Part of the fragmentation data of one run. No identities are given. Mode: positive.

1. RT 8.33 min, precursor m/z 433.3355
very strong [50-100%]	223.1301, 401.2864
strong [20-50%]	400.3684
medium [5-20%]	205.1074, 206.1075, 372.2987, 373.3017, 414.3209, 415.3223

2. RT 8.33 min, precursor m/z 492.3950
very strong [50-100%]	483.1963
strong [20-50%]	433.3254, 434.3714, 447.3527, 473.2878, 474.3792, 475.3099
medium [5-20%]	111.0842, 134.9831, 211.2349, 249.2809, 297.1729, 322.0796, 329.7983, 335.3561, 345.0110, 379.3861, 381.7136, 387.3945, 404.3642, 415.2989, 432.2788, 439.2725, 448.4035, 456.4400, 457.3609, 463.7068, 484.1948

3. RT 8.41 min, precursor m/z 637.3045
very strong [50-100%]	581.2421
strong [20-50%]	525.1796
medium [5-20%]	337.0237, 393.0861, 637.3045
weak [0-5%]	469.1169

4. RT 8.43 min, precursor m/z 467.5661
very strong [50-100%]	121.0869, 167.0924
strong [20-50%]	120.0807

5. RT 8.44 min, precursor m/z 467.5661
very strong [50-100%]	167.0631
strong [20-50%]	121.0306, 421.5189, 449.4382
medium [5-20%]	120.0362
weak [0-5%]	168.0488, 365.2466

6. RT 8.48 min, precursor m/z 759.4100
very strong [50-100%]	401.2086, 701.3571
medium [5-20%]	241.0624, 245.0935, 371.1985
weak [0-5%]	283.2633, 301.1565

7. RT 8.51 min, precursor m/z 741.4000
very strong [50-100%]	683.3466
strong [20-50%]	627.2836, 741.3988
medium [5-20%]	369.1826, 684.3501
weak [0-5%]	571.2216, 599.2514, 628.2905, 655.3166

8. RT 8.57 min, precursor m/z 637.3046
very strong [50-100%]	581.2424
strong [20-50%]	525.1798
medium [5-20%]	337.0239, 393.0863, 637.3027
weak [0-5%]	469.1172

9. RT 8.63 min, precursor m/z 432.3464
very strong [50-100%]	166.0573
strong [20-50%]	414.3642
medium [5-20%]	120.0260, 386.2982, 415.2068

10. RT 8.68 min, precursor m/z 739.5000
very strong [50-100%]	739.5002
medium [5-20%]	219.1744, 521.3331
weak [0-5%]	170.0562, 303.1663, 388.2243, 697.2661, 721.4890, 722.2570

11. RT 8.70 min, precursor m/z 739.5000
very strong [50-100%]	521.3201
strong [20-50%]	219.1105
medium [5-20%]	303.1350, 522.2927, 721.6678, 722.4313
weak [0-5%]	220.1144, 655.2817, 697.3107

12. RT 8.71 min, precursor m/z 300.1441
very strong [50-100%]	283.2313
strong [20-50%]	282.2191
medium [5-20%]	272.3245
weak [0-5%]	268.2102

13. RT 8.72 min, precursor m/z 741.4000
very strong [50-100%]	219.1742, 220.1777, 521.3328, 522.3358
strong [20-50%]	170.0560, 303.1662, 683.3498
medium [5-20%]	171.1382, 227.2007, 304.1693, 309.2796, 369.1830, 523.3372, 627.2877, 659.2892, 709.3718, 722.4832, 723.2598

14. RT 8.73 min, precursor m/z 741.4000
very strong [50-100%]	521.3530, 522.3605, 683.4146
strong [20-50%]	219.1460, 220.1562, 723.5848
medium [5-20%]	170.1288, 303.3210, 304.2249, 495.4158, 523.3762, 651.5689, 656.7133, 659.3674, 681.2108, 682.4335, 684.3307, 685.3449, 698.0226, 709.4800, 722.7684, 724.5699
weak [0-5%]	387.2753, 388.3102, 637.9428, 655.7605, 696.9781, 706.2435

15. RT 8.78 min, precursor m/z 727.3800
very strong [50-100%]	669.2998
strong [20-50%]	671.0339, 718.7886
medium [5-20%]	303.2949, 319.3046, 387.2512, 421.2460, 427.2322, 441.2061, 468.5276, 517.2468, 529.0842, 565.5276, 597.3961, 611.3380, 629.2911, 633.5820, 637.4642, 640.3217, 642.1615, 654.4395, 667.6356, 677.4179, 682.3318, 684.3897, 708.3339, 709.6693, 710.5718

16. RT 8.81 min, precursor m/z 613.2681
very strong [50-100%]	313.1201, 557.2061
strong [20-50%]	369.1827, 613.2692
medium [5-20%]	181.0261, 227.0467, 245.0937, 283.1094, 501.1441
weak [0-5%]	189.0311

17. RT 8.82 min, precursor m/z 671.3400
very strong [50-100%]	614.3878, 615.2349
strong [20-50%]	613.6841
medium [5-20%]	370.1913, 558.2493
weak [0-5%]	369.2054, 559.2370

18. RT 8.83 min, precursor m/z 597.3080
very strong [50-100%]	212.1153, 296.8512, 305.6757, 388.3773, 424.3200, 455.1368, 465.0312

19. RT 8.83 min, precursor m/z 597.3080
very strong [50-100%]	579.4693
strong [20-50%]	219.2095, 387.3167, 455.1593, 537.3691, 538.4360, 539.2916, 578.4869
medium [5-20%]	273.2559, 293.0747, 318.3569, 341.2941, 398.3014, 467.1112, 477.2739, 507.2363, 508.2645, 509.5283, 512.2574, 521.2712, 536.2725, 540.2801, 541.3978, 551.7136, 561.4498, 565.4068, 577.7402, 580.4818

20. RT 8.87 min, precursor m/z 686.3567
very strong [50-100%]	496.2818
strong [20-50%]	109.0550, 147.1047, 221.7519, 274.0374, 452.1898, 457.6594, 484.1172, 547.7751, 575.1484, 596.0400, 621.9910

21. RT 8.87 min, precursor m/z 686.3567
very strong [50-100%]	669.4117
strong [20-50%]	496.3540, 627.3531, 668.4210
medium [5-20%]	220.9315, 223.1029, 255.1783, 387.3480, 425.2143, 428.0343, 431.0627, 459.4149, 497.4904, 521.2657, 552.4078, 556.1763, 587.2722, 599.4016, 601.0504, 602.1447, 623.6444, 626.5939, 629.0185, 641.3074, 642.4079, 653.2482, 656.5530, 667.3305

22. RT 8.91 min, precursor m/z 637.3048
very strong [50-100%]	581.2392
strong [20-50%]	525.1780
medium [5-20%]	337.0237, 353.1874, 393.0863
weak [0-5%]	469.1169

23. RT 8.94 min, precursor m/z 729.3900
very strong [50-100%]	669.3275, 670.4354, 671.4036, 711.3951
strong [20-50%]	641.4904, 644.3843, 693.3753, 712.5282
medium [5-20%]	165.0246, 389.0164, 427.3969, 529.3783, 541.4487, 545.4062, 589.3690, 599.3393, 600.3934, 609.3959, 610.3316, 615.4775, 631.3241, 645.2499, 683.5798, 684.8920, 685.7220, 694.2859, 697.3777, 703.1755

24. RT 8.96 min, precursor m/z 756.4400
very strong [50-100%]	671.3329, 697.3613, 698.4296, 738.5323
strong [20-50%]	538.3588, 564.5942, 669.4017, 693.3762, 696.3376, 699.3459, 713.3547, 721.0068, 737.6939, 739.4252
medium [5-20%]	565.3457, 597.3735, 636.2900, 654.1063, 656.3982, 659.8201, 661.1213, 668.4552, 672.0445, 681.3659, 695.4678, 712.3566, 720.1348, 747.9131

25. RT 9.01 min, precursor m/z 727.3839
very strong [50-100%]	669.3778
strong [20-50%]	668.4948, 709.5093
medium [5-20%]	451.3707, 467.3707, 471.1210, 481.4825, 595.5966, 609.3253, 642.3015, 643.2811, 645.5163, 646.2791, 651.6234, 666.9284, 667.5922, 683.3625, 691.4493, 695.6132, 710.4578, 718.0922, 718.8280
weak [0-5%]	573.5285, 597.3232, 625.4172, 644.6968, 659.4650, 693.3217

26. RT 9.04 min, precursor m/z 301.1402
very strong [50-100%]	301.1433
weak [0-5%]	240.2306

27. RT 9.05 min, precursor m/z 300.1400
very strong [50-100%]	283.2523
strong [20-50%]	282.2137
weak [0-5%]	217.2625, 254.7421, 264.2478

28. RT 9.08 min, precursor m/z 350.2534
very strong [50-100%]	171.0986, 218.1488
medium [5-20%]	143.0740, 144.1598, 332.2234
weak [0-5%]	115.1398, 333.2489

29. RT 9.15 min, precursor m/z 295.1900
very strong [50-100%]	277.1624
strong [20-50%]	235.1680, 252.3150, 263.3167
medium [5-20%]	109.0853, 123.0257, 125.1550, 137.0875, 149.1561, 165.1692, 183.1194, 185.1357, 195.1436, 199.1701, 207.1686, 237.1942, 241.2370, 249.1410, 253.2251, 259.2252, 278.1703
weak [0-5%]	151.1991, 157.1446, 171.1557, 179.1944, 181.1419, 239.1691, 251.1571

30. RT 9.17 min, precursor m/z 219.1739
very strong [50-100%]	203.2063, 219.1772
strong [20-50%]	201.1895
medium [5-20%]	107.0764, 123.1398, 161.0840, 177.1461, 177.9751, 191.1401
weak [0-5%]	172.0848, 175.1393

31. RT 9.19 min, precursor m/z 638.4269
very strong [50-100%]	354.1907, 583.2884
strong [20-50%]	353.1875, 355.1935, 582.2854
medium [5-20%]	165.0310, 298.1279, 301.2115, 526.2225, 527.2299
weak [0-5%]	166.0345, 241.0621, 242.0652, 297.1255, 363.1718, 527.1649

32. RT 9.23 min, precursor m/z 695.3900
very strong [50-100%]	637.3419
strong [20-50%]	695.3945
medium [5-20%]	581.2792
weak [0-5%]	353.1878

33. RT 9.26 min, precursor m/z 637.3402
very strong [50-100%]	353.1874, 581.2856, 637.3428
strong [20-50%]	525.2236
medium [5-20%]	165.0311, 241.0625, 297.1248, 393.0863, 525.1581, 581.2138

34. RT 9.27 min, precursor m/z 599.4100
very strong [50-100%]	219.1741, 220.1775
strong [20-50%]	221.1806
medium [5-20%]	543.1884
weak [0-5%]	163.1114, 164.1153, 313.1199

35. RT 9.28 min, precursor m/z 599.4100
very strong [50-100%]	219.1463, 220.1500
strong [20-50%]	221.1273, 581.5723, 582.3593
medium [5-20%]	526.2878, 543.1691
weak [0-5%]	525.3769

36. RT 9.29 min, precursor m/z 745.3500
very strong [50-100%]	702.5457, 727.5823
strong [20-50%]	660.3764, 701.4845, 728.5472
medium [5-20%]	503.3926, 624.8372, 659.3843, 684.7661, 685.6007, 687.4373, 689.4268, 706.4738, 726.3694
weak [0-5%]	309.1274, 371.1622, 499.2501, 602.4623, 613.5522, 633.4141, 671.5254, 683.7053, 686.6604, 688.6315, 707.3003, 709.3226, 713.5925, 735.9164

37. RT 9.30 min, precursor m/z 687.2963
very strong [50-100%]	387.1489, 575.1727, 631.2354
strong [20-50%]	198.9922, 331.0860, 687.2982
medium [5-20%]	519.1098

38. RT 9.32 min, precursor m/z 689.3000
very strong [50-100%]	389.1457, 577.1700, 633.2332
strong [20-50%]	333.0829, 576.1757, 632.2380, 689.2963
medium [5-20%]	198.9921, 200.9890, 331.0857, 332.0890, 387.1486, 388.1519, 521.1075, 575.1734
weak [0-5%]	520.1129, 631.2333

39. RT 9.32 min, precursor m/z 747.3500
very strong [50-100%]	687.3365, 688.5383, 729.3882, 730.3898
strong [20-50%]	629.2499, 703.5578, 739.1036
medium [5-20%]	355.8870, 375.1198, 433.4790, 445.2150, 497.2294, 504.3206, 520.2654, 545.5475, 577.2084, 582.4030, 607.2305, 615.4296, 617.3385, 630.4387, 631.2637, 632.1307, 677.7039, 679.6418, 686.0444, 689.3293, 712.7596

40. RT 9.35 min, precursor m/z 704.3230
very strong [50-100%]	687.2874
medium [5-20%]	544.5253, 545.2761, 695.5705
weak [0-5%]	601.3523, 657.4603, 677.4285

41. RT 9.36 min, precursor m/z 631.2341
very strong [50-100%]	331.0860, 575.1728
strong [20-50%]	387.1490, 519.1099, 631.2356
medium [5-20%]	198.9923
weak [0-5%]	239.0468, 275.0233

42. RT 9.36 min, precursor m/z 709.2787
very strong [50-100%]	709.2794
strong [20-50%]	651.3204
weak [0-5%]	463.1655, 659.2861

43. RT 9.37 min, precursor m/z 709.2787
very strong [50-100%]	651.3093
medium [5-20%]	652.2711, 659.2812, 678.3043, 679.3799

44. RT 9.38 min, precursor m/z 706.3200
very strong [50-100%]	689.3834
strong [20-50%]	577.3538
medium [5-20%]	576.3972, 621.2025, 632.7286, 633.4062, 646.3397, 648.4169, 650.5214, 688.2465
weak [0-5%]	638.5154, 643.4319, 647.5430, 649.4016, 661.8785, 670.4113, 671.6290

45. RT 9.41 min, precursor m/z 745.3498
very strong [50-100%]	727.5833, 728.4778
strong [20-50%]	659.4560, 683.2716, 687.4101
medium [5-20%]	227.2875, 269.0629, 305.1030, 367.3482, 398.2400, 527.3574, 563.3303, 578.2657, 589.3751, 599.3545, 615.3241, 630.3267, 640.4892, 641.3643, 660.3764, 661.2883, 663.5474, 685.0995, 686.2874, 691.6681, 701.5657, 709.2396, 713.3098

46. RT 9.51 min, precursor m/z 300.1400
very strong [50-100%]	283.2354
medium [5-20%]	282.2222
weak [0-5%]	212.2324

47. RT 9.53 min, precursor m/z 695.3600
very strong [50-100%]	621.3287, 637.3978, 677.5258, 686.9780
strong [20-50%]	184.1876, 187.1647, 468.5164, 539.0555, 597.1917, 610.0164, 635.1233, 636.6877, 639.5544, 645.8079, 657.1777, 659.3986
medium [5-20%]	185.0479, 377.4431, 385.2479, 409.3261, 495.3713, 509.3279, 575.3967, 581.3400, 583.3666, 613.3519, 617.5126, 650.6516

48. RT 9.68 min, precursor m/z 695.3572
very strong [50-100%]	635.4880, 637.4362, 677.4610
strong [20-50%]	597.4151, 610.2405, 621.1166, 636.6981, 638.7311, 639.3501, 651.3508, 659.3979, 676.5858, 678.3962
medium [5-20%]	343.2521, 363.2864, 365.0817, 407.4766, 457.3466, 551.2761, 567.4082, 577.4758, 591.2790, 593.8347, 611.3073, 619.6646, 634.6946, 653.4634, 663.4207

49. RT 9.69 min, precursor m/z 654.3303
very strong [50-100%]	598.2219
strong [20-50%]	542.1600
medium [5-20%]	311.2938, 329.0965, 330.1000, 369.1813, 370.1857, 409.0636, 410.0667, 541.1570, 597.2164, 637.3051
weak [0-5%]	99.0259, 447.1700, 448.1729

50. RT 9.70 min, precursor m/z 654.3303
very strong [50-100%]	369.2426, 370.2114, 598.2754, 637.3453
strong [20-50%]	597.3000
medium [5-20%]	447.1834, 448.2088, 542.1992

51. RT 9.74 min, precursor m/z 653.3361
very strong [50-100%]	369.1826
strong [20-50%]	181.0261, 447.1698
medium [5-20%]	541.1589, 597.2166, 621.3105, 653.3440
weak [0-5%]	267.1508

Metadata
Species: Homo sapiens
Instrument: LTQ Velos ETD
Sample: clinical group: reference population, no known metabolic disease; method: LC-MS/MS lipidomics, positive mode; material: cerebrospinal fluid
Study: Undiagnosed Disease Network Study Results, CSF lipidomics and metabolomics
